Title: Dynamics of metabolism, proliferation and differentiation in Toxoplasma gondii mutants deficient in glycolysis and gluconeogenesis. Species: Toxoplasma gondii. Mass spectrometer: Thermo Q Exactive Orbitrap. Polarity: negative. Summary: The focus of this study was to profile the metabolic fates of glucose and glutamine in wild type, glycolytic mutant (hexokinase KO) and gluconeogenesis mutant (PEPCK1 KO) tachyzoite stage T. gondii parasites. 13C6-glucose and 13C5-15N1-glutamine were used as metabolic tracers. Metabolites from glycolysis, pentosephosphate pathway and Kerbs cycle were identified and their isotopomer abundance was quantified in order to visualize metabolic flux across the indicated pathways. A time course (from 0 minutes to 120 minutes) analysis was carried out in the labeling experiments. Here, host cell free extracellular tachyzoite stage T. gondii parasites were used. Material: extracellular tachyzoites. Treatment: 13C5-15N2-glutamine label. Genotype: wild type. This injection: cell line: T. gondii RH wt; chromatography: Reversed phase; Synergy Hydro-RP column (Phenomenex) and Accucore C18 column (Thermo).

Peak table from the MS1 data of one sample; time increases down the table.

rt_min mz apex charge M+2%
16.81 497.292 1.6e5 1 -
16.81 132.922 7.2e4 - -
16.81 642.544 6.2e4 - -
16.81 533.269 5.7e4 - -
16.81 253.217 5.3e4 - -
16.81 489.154 3.4e4 - -
16.82 168.989 7.3e4 - -
16.82 582.309 5.7e4 - -
16.83 328.184 3.5e4 - -
16.83 266.804 4.2e4 - -
16.84 132.922 9.3e4 - -
16.84 181.071 3.7e4 - -
16.85 281.166 4.3e4 - -
16.85 139.075 4.0e4 - -
16.85 118.899 3.9e4 - -
16.85 656.961 3.8e4 - -
16.85 243.160 3.7e4 - -
16.85 180.989 4.0e4 - -
16.87 166.050 3.8e4 - -
16.87 526.333 3.6e4 - -
16.87 953.539 4.1e4 - -
16.87 124.954 3.9e4 - -
16.87 643.555 3.7e4 - -
16.87 155.865 3.6e4 - -
16.87 407.293 3.5e4 - -
16.88 132.922 7.6e4 - -
16.88 255.197 4.1e4 - -
16.88 252.852 3.7e4 - -
16.89 832.607 4.4e4 - -
16.89 852.575 4.3e4 - -
16.89 261.770 4.1e4 - -
16.89 405.286 8.2e4 - -
16.89 184.991 5.6e4 - -
16.89 858.680 4.0e4 1 -
16.90 658.266 4.1e4 - -
16.90 215.009 5.7e4 - -
16.90 428.242 4.8e4 - -
16.92 178.061 8.3e4 - -
16.92 215.092 5.4e4 - -
16.92 742.979 4.7e4 - -
16.92 395.263 4.0e4 - -
16.92 695.467 3.8e4 - -
16.92 280.983 3.6e4 - -
16.92 540.332 2.6e5 1 -
16.92 479.323 1.5e5 - -
16.92 305.176 1.3e5 - -
16.92 327.191 1.2e5 - -
16.92 132.922 9.2e4 - -
16.92 320.200 8.7e4 - -
16.92 567.332 7.2e4 - -
16.92 253.127 6.2e4 - -
16.92 692.621 5.6e4 - -
16.92 285.244 4.9e4 - -
16.92 723.499 4.4e4 - -
16.92 495.247 4.2e4 - -
16.92 139.075 3.6e4 - -
16.93 543.283 6.2e4 - -
16.93 786.530 4.4e4 - -
16.93 568.363 4.2e4 - -
16.93 722.508 3.8e4 - -
16.93 246.848 4.1e4 - -
16.93 248.856 3.8e4 - -
16.93 913.581 3.8e4 - -
16.93 146.965 3.5e4 - -
16.93 745.958 1.6e5 - -
16.93 693.624 5.3e4 - -
16.93 699.498 5.3e4 - -
16.93 329.249 4.9e4 - -
16.93 651.569 3.7e4 - -
16.94 297.186 5.4e4 - -
16.94 504.272 1.4e5 - -
16.94 480.326 4.2e4 - -
16.95 455.294 3.8e4 - -
16.95 246.055 5.7e4 - -
16.95 702.562 4.1e4 - -
16.95 496.240 4.0e4 - -
16.95 511.158 3.8e4 - -
16.95 369.240 3.8e4 - -
16.95 562.230 3.4e4 - -
16.96 255.233 3.5e4 - -
16.96 121.028 2.2e5 - -
16.96 135.030 4.4e4 - -
16.96 505.275 4.1e4 - -
16.97 186.085 5.1e4 - -
16.97 438.290 9.2e4 - -
16.97 701.558 8.2e4 - -
16.97 394.297 4.2e4 - -
16.97 150.887 4.2e4 - -
16.97 504.336 4.3e4 - -
16.97 134.048 3.9e4 - -
16.97 530.303 3.5e4 - -
16.98 495.319 5.1e4 - -
16.98 183.011 5.0e4 - -
16.98 227.129 4.3e4 - -
16.98 494.243 1.4e5 - -
16.98 428.241 5.1e4 - -
16.98 494.295 4.7e4 - -
16.98 194.837 4.2e4 - -
16.98 146.965 3.9e4 - -
16.98 858.680 3.5e4 - -
